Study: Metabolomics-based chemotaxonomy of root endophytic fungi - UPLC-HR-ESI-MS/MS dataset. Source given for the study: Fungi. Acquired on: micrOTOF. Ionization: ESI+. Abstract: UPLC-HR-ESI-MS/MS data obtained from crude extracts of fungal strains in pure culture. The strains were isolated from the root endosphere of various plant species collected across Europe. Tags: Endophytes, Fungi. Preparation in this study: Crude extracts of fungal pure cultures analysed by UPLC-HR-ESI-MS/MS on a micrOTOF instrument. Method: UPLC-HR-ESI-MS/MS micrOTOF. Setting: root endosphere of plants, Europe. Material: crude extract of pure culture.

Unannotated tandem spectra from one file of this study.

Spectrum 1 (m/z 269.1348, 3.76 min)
95.043,408
105.065,999
115.056,542
118.039,394
133.068,464
139.076,394
143.059,556
148.054,359
168.061,506
193.076,542

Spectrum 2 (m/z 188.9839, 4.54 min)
105.071,567
121.066,889
131.083,393
132.052,348
133.061,625
144.063,329
146.075,999
159.079,528
160.090,909
173.087,387

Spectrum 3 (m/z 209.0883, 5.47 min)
97.054,451
97.060,999
97.066,971
97.073,495
107.046,644
121.066,555
131.047,386
137.024,458
149.061,394
177.054,541
